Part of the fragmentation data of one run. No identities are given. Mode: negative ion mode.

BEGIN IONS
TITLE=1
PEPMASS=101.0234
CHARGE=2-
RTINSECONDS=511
55.0178 733
55.9093 119
56.9947 999
57.7121 109
60.9919 686
69.8131 114
73.2826 156
73.3071 105
76.4935 149
76.5260 130
83.0127 253
83.6282 151
83.6412 135
83.6466 166
83.6596 172
83.7263 139
83.7413 131
86.3660 128
96.8545 121
END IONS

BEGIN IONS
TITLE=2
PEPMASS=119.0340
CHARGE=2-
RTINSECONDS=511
58.9354 94
59.0129 999
65.2784 75
70.4468 71
70.7016 75
71.0128 114
73.8106 82
73.8348 81
77.0696 86
86.3599 86
102.1216 85
121.7862 79
133.7539 151
END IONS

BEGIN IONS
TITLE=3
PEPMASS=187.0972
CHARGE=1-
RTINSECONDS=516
75.0079 39
87.0078 46
97.0647 40
125.0964 797
187.0973 999
END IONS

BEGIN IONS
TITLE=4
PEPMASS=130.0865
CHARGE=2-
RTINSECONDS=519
54.1284 7
70.6998 7
71.0286 6
77.1355 6
77.2313 6
77.3338 7
77.3456 7
77.3550 8
77.3666 6
77.9453 10
80.8191 6
84.2982 6
84.3039 6
84.3304 8
84.5540 8
86.3650 6
92.7478 7
92.7825 7
92.7899 6
130.0866 999
134.0024 8
134.0135 7
END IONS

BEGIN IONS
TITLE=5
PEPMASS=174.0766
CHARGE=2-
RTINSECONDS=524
130.0866 811
156.0660 999
174.0767 792
END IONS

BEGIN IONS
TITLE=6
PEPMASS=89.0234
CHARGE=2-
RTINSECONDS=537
54.1286 14
59.0125 42
64.4159 14
70.5510 11
70.6133 12
70.6172 13
70.6956 11
71.0126 70
73.5790 11
73.5837 12
73.6499 13
73.7235 12
73.7286 11
76.8864 17
77.9413 14
83.9736 19
84.1236 16
84.1525 11
87.0077 21
89.0234 999
96.2265 18
107.8785 11
END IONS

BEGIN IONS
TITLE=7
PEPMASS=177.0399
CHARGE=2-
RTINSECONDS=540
59.0127 108
71.0128 88
85.0282 40
87.0078 999
115.0390 68
129.0184 118
177.0402 390
END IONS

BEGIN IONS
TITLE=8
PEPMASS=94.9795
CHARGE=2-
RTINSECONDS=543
76.9690 999
94.9797 400
END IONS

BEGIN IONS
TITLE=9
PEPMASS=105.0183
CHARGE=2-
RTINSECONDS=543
59.0128 114
72.9921 338
75.0078 252
105.0184 999
END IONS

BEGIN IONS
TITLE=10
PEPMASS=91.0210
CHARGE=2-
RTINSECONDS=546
59.0128 44
59.9663 105
74.9898 999
75.9611 45
91.0211 151
93.0004 676
END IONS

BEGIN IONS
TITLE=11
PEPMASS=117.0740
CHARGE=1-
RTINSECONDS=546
58.9362 17
70.8851 15
71.0487 15
73.0279 18
73.9054 18
73.9372 14
77.0947 20
77.1072 15
77.9422 17
106.0344 14
107.8764 19
117.0743 999
END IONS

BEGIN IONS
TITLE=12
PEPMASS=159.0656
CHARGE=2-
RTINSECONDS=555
115.0756 999
141.0549 103
159.0657 808
END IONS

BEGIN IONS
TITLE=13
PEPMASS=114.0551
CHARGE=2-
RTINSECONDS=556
66.0337 11
76.7012 7
76.7089 7
76.7139 8
76.7541 11
76.7598 10
76.8041 9
80.0853 10
80.1477 8
83.6913 8
83.6969 7
83.7658 7
83.8719 10
83.8996 9
87.7061 8
87.8493 8
92.0077 7
92.0190 10
107.8770 9
114.0551 999
121.7805 9
134.1508 11
END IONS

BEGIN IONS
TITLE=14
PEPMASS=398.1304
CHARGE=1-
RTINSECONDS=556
87.0078 302
177.0401 999
300.3285 48
END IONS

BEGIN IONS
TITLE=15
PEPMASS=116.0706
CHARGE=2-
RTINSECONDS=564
50.3671 5
54.1270 6
74.0471 6
77.3271 5
77.4047 5
77.4400 5
86.3615 7
96.2261 8
116.0709 999
121.7827 5
130.2612 6
134.1140 8
END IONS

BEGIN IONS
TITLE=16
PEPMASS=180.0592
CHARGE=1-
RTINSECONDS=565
59.0128 70
72.0081 245
73.0285 82
74.0317 84
93.0337 258
119.0494 367
132.0373 92
136.0870 118
162.0478 123
163.0396 999
END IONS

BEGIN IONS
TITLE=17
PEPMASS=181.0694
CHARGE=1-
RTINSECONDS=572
72.0081 74
93.0332 42
94.0369 62
119.0489 28
120.0528 134
164.0430 409
181.0705 999
END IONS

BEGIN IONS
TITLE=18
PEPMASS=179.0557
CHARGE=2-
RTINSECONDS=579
57.0336 19
59.0128 180
71.0128 32
73.0285 327
85.0285 20
101.0235 18
119.0341 152
131.0342 110
133.0499 49
149.0450 60
161.0451 178
179.0559 999
END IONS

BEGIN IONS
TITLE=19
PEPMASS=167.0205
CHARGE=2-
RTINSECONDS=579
69.0083 38
96.0194 49
97.0033 15
124.0145 248
167.0207 999
END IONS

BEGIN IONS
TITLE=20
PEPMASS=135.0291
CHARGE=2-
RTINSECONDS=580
59.0126 82
72.9918 95
75.0078 959
86.3608 39
87.0078 211
117.0179 43
135.0293 999
END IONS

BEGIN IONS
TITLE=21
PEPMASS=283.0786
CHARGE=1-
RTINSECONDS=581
61.9873 999
END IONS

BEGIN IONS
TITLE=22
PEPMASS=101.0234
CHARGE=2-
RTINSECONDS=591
55.0176 491
56.9947 999
60.9918 648
62.8039 134
70.9082 130
70.9919 157
71.0126 148
73.9719 146
77.1694 129
77.2215 124
77.9421 178
80.6573 126
84.4832 122
84.4884 155
84.5098 129
84.6738 129
86.3596 122
88.0259 135
96.2248 170
101.0229 157
107.8747 169
107.8828 139
END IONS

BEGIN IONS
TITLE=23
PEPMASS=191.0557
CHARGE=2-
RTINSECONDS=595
59.0126 25
71.0124 7
73.0286 8
77.9431 6
81.0336 6
83.0491 7
85.0284 88
87.0077 6
93.0335 38
101.0235 64
109.0283 8
111.0438 15
127.0391 8
134.1045 5
138.5653 6
147.0481 7
184.8043 6
191.0559 999
END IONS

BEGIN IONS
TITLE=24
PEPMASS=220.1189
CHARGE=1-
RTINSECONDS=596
59.0125 57
60.9921 999
99.0441 230
128.0704 43
158.1181 156
END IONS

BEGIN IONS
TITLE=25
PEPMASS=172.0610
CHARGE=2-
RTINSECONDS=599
126.0550 44
128.0710 581
172.0612 999
END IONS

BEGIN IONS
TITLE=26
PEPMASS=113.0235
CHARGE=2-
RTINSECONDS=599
57.0333 40
68.9947 999
85.0285 276
END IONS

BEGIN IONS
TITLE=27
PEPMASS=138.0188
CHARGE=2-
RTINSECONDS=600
66.0339 87
94.0289 999
138.0189 268
END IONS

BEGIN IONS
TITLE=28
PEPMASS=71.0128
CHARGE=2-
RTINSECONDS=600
54.1249 61
71.0128 999
73.6032 45
73.6718 49
84.0556 50
84.2628 54
END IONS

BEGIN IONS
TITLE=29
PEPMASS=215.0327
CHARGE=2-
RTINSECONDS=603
59.0128 680
71.0129 690
73.5750 54
77.9423 51
83.9555 58
87.8982 47
89.0234 999
92.1336 51
101.0232 200
107.8777 62
113.0235 248
119.0343 48
134.3355 63
143.0341 87
149.0442 48
153.0543 60
161.0444 69
169.0977 55
171.1001 46
179.0556 622
185.1259 47
215.0325 518
END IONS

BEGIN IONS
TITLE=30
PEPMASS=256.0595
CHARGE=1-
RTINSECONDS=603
57.0258 41
58.9339 40
59.0125 162
89.0229 62
92.0497 40
100.0391 86
101.0230 90
107.8746 49
119.0343 286
124.8722 38
128.0151 39
220.0810 59
256.0597 999
END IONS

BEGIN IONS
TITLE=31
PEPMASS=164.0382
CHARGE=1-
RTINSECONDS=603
60.9742 124
63.9613 543
72.0079 193
76.9692 450
77.9414 35
79.9563 520
100.0395 758
133.8839 37
133.8944 52
147.0447 224
149.0143 68
156.1751 44
164.0382 999
END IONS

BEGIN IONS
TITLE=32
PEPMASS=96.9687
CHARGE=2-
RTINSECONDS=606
58.9341 95
58.9373 58
60.9921 507
70.4246 55
74.0978 57
76.3990 65
76.9687 330
77.9441 86
78.9576 255
78.9657 999
83.4023 59
83.4947 69
83.5261 94
83.6111 73
83.7370 72
83.7894 75
86.3645 78
87.4528 81
87.6082 74
87.7417 68
101.1710 73
END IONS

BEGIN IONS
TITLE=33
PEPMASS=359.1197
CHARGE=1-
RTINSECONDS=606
59.0127 56
161.0449 64
179.0558 999
269.0686 43
END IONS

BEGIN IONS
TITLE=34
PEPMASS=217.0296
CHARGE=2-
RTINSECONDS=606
57.6929 58
59.0128 579
71.0129 575
79.7945 85
79.8225 68
83.2940 60
83.5009 75
83.5786 77
85.0280 64
89.0235 999
91.5286 68
101.0226 101
106.2316 61
113.0229 248
131.0339 83
143.0342 99
161.0439 68
179.0562 522
183.8211 60
184.6736 71
185.6662 63
217.0300 490
END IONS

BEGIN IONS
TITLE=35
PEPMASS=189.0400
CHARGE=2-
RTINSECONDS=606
69.0336 263
113.0235 323
157.0137 999
189.0399 50
END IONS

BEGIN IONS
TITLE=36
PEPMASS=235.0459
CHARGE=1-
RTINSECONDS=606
73.0281 42
87.0078 999
127.0391 44
129.0185 332
145.0140 55
155.0342 53
220.1475 82
235.0460 163
END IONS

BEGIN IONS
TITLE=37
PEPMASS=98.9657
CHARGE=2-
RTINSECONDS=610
60.9919 999
65.0523 111
65.1042 106
70.6981 204
73.4232 118
73.5103 121
76.8477 179
77.8261 126
77.9439 192
83.7554 125
83.9358 145
83.9887 150
83.9937 167
84.1464 153
86.3637 185
87.8522 126
87.9459 143
101.5124 127
102.6685 150
END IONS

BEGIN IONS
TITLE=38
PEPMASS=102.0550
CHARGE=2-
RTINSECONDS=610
53.4809 20
54.1292 20
58.9381 22
60.4277 19
67.9576 25
70.5322 22
70.8174 27
73.8130 21
73.8576 19
77.1021 23
80.5936 29
98.8622 21
102.0551 999
107.8850 36
117.7918 21
END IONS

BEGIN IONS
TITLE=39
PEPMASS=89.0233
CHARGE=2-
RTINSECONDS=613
59.0128 122
62.8070 16
70.9998 12
71.0125 53
72.9921 10
77.1793 11
80.4546 11
84.4047 12
87.0074 13
89.0234 999
96.2331 14
97.2155 11
107.8891 13
107.9349 9
END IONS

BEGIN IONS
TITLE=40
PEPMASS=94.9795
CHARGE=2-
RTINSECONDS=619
76.9690 999
94.9797 432
END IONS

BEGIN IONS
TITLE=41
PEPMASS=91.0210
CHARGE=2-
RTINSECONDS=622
59.9663 111
74.9898 999
75.9614 46
91.0213 163
93.0004 685
END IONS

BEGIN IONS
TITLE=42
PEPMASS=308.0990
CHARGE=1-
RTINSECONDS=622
87.0078 999
98.0602 64
119.0341 57
170.0455 229
308.0999 208
END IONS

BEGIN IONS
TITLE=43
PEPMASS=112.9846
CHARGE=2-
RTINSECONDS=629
68.9947 999
85.0285 101
112.9845 47
END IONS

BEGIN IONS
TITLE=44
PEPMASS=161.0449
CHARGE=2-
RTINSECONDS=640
59.0128 98
71.0129 288
71.0492 163
73.0283 97
85.0284 218
87.0078 478
89.0234 771
95.0124 77
99.0442 142
113.0235 193
117.0546 109
131.0336 57
143.0346 35
161.0451 999
END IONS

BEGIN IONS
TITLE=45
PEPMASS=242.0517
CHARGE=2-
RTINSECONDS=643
61.9873 999
END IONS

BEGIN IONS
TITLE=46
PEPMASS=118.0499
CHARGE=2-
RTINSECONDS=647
72.0081 746
74.0237 999
118.0501 451
END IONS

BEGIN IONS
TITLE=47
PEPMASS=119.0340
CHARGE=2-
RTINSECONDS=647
54.1335 88
59.0127 999
59.4885 82
69.7237 82
70.5188 78
70.5277 81
70.7779 77
70.8151 94
71.0123 329
74.0233 105
75.0266 79
75.5275 62
77.9513 97
86.3756 83
107.8938 112
133.7819 112
END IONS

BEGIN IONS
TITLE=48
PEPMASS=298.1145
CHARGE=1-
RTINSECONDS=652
72.0081 69
74.0237 110
118.0501 999
END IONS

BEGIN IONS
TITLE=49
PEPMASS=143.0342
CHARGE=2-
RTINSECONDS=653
55.9813 136
58.9428 162
65.1250 136
66.3363 144
70.5728 141
71.0125 735
73.9243 148
77.1977 168
77.2077 136
77.3999 168
77.4051 179
77.9498 151
85.0284 999
87.0072 580
88.2550 138
88.4319 179
97.0286 195
133.9596 246
138.5777 185
143.0338 554
156.2480 201
159.0830 173
END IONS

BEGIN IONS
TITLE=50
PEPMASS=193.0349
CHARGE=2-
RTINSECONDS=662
59.0128 815
71.0128 390
72.9921 938
73.0285 342
85.0285 376
89.0233 220
95.0125 62
99.0076 53
101.0234 400
103.0028 329
113.0235 999
129.0181 68
131.0342 277
133.0128 55
157.0129 83
175.0235 77
193.0352 483
END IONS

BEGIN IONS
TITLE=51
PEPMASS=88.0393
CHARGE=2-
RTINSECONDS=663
50.6940 6
54.6075 5
58.9389 8
62.4455 6
63.4413 5
64.4185 5
70.6994 8
70.7030 8
73.1842 6
73.6893 6
73.6939 6
73.7312 9
76.9027 7
76.9690 7
80.3131 6
80.9377 7
84.0347 6
84.0731 6
84.1734 6
88.0394 999
END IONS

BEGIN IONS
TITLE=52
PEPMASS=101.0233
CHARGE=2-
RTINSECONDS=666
55.0177 879
56.9948 999
59.0125 489
60.9918 569
70.1144 142
71.0125 185
73.0281 580
79.7564 139
79.7712 179
79.8941 151
83.0125 185
83.4383 135
83.4439 160
83.4840 132
86.3732 196
87.3708 156
91.5682 143
91.5815 149
92.6726 166
96.2362 165
101.0235 449
107.8909 261
END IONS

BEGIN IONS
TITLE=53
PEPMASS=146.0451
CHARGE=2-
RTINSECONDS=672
85.0285 999
102.0551 66
146.0449 209
END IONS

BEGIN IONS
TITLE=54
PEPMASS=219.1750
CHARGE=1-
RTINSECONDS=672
107.8918 6
117.0184 5
133.0647 5
156.1842 8
159.0828 6
203.1444 7
219.1755 999
END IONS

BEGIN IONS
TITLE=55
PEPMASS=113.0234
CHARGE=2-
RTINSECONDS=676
55.0176 98
57.0335 190
68.9947 988
83.0126 43
84.0206 143
85.0285 999
113.0236 208
END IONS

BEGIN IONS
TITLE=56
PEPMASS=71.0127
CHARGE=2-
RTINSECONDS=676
59.9044 21
67.6728 27
71.0128 999
73.4499 26
73.7338 21
83.7988 22
83.8180 25
83.9812 23
END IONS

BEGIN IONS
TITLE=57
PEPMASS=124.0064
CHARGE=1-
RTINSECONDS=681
79.9563 805
124.0066 999
END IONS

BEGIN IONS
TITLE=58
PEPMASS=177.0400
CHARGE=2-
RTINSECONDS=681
75.0077 136
87.0078 215
89.0235 999
105.0184 93
159.0293 100
177.0403 356
END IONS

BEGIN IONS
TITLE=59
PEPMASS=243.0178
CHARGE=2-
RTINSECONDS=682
61.9873 85
71.0129 23
79.9563 277
80.9642 68
243.0184 999
END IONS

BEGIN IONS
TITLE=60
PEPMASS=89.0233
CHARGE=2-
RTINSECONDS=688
54.9556 8
59.0128 189
64.4145 13
67.9985 10
71.0128 97
72.9919 12
77.1806 13
77.9408 11
86.3611 11
87.0073 18
89.0234 999
101.6918 9
107.8749 9
END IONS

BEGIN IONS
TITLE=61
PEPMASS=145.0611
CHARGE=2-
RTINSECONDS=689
58.9336 63
70.8605 65
70.8962 74
77.3478 60
77.9424 71
81.0335 182
83.0492 934
84.0440 124
86.3607 63
92.5729 67
92.6660 61
101.0598 918
107.8764 84
109.0393 217
125.0342 85
127.0504 951
128.0345 448
133.9766 114
133.9871 68
145.0607 999
156.2677 82
156.2811 63
END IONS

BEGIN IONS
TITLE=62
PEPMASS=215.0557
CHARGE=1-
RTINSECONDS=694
72.9920 55
138.0314 118
153.0551 999
215.0552 180
END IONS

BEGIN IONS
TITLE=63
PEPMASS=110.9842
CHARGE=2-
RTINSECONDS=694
78.9580 999
110.9843 46
END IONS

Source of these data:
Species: Homo sapiens
Mass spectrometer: Thermo Q Exactive HF hybrid Orbitrap
Clinical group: peanut allergic
Material: feces
Sample: allergic infant: Allergic 8 yrs; chromatography: HILIC; SeQuant ZIC-pHILIC (150 x 2.1 mm,5um)
Project: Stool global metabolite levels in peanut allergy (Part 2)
